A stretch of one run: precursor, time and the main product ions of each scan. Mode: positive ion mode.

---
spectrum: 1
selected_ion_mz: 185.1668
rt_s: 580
mz_values: [153.0556, 157.0869, 151.0763, 154.0590, 176.9698]
intensity_values: [999, 153, 75, 52, 49]

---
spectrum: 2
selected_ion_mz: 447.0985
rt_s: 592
mz_values: [431.1727, 411.1673, 397.1515, 429.1934, 413.1617, 431.2092, 413.1469, 429.1779, 429.3137, 413.1984]
intensity_values: [999, 827, 702, 561, 500, 495, 476, 472, 443, 434]

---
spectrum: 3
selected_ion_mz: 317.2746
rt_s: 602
mz_values: [302.0439, 315.1798, 176.9697, 152.0796]
intensity_values: [999, 473, 448, 435]

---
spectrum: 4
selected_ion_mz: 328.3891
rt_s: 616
mz_values: [158.1185, 311.2236, 176.1292, 164.1253, 159.1219, 312.2269, 310.2396, 263.1295, 293.1404, 279.1245]
intensity_values: [999, 488, 345, 211, 95, 95, 79, 46, 37, 34]

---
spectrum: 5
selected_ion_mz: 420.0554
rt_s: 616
mz_values: [328.2503, 329.2535, 403.1775, 405.1567, 164.1250, 405.1930, 387.1465, 401.1620, 385.1668, 387.1822]
intensity_values: [999, 600, 184, 143, 134, 112, 99, 95, 92, 83]

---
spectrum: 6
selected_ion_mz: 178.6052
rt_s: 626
mz_values: [163.1128, 167.0713, 176.9697]
intensity_values: [999, 715, 691]

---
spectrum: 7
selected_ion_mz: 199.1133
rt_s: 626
mz_values: [167.0713, 178.1004, 163.1127, 168.0746, 149.0606, 181.1235, 180.0975, 156.8023, 164.1161, 165.0920]
intensity_values: [999, 274, 136, 72, 64, 38, 36, 28, 23, 21]

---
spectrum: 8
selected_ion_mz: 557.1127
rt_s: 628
mz_values: [313.2756, 167.0713, 331.2863, 314.2789, 523.2206, 521.2042, 523.1837, 539.2158, 521.2415, 507.1886]
intensity_values: [999, 535, 262, 212, 124, 118, 115, 102, 99, 94]

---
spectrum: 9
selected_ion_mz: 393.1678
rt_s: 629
mz_values: [391.2250, 377.1617, 359.1511, 167.0713, 375.1825, 345.1354, 377.1982, 361.1665, 361.1303, 317.1403]
intensity_values: [999, 396, 268, 259, 235, 225, 199, 197, 193, 180]

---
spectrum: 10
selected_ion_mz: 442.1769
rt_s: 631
mz_values: [425.3134, 175.1339, 425.1832, 407.1725, 409.1881, 233.1761, 409.1519, 393.1568, 426.3167, 423.1675]
intensity_values: [999, 512, 407, 284, 268, 263, 255, 227, 219, 216]

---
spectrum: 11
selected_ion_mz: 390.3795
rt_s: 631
mz_values: [373.1667, 375.1824, 375.1462, 357.1717, 361.1666, 343.1562, 361.1303, 329.1767, 339.1459, 313.1451]
intensity_values: [999, 800, 718, 625, 540, 501, 489, 468, 463, 463]

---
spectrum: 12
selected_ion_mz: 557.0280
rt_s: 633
mz_values: [313.2756, 331.2862, 314.2788, 554.4083, 555.4124, 521.2047, 539.2158, 523.2200, 507.1890, 539.2914]
intensity_values: [999, 264, 184, 176, 131, 119, 117, 114, 90, 89]

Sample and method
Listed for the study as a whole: Synechococcus, environmental samples
Instrument: solariX
Preparation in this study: Solid-phase extraction of DOM (PPL), LC-MS/MS in positive mode on a solariX instrument.
Sample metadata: method: positive mode MS2, solariX; material: marine dissolved organic matter extract
Dataset: DOM Interlab-LCMS 2021- Lab 023
Tags: DOM, Interlab Study
Accession: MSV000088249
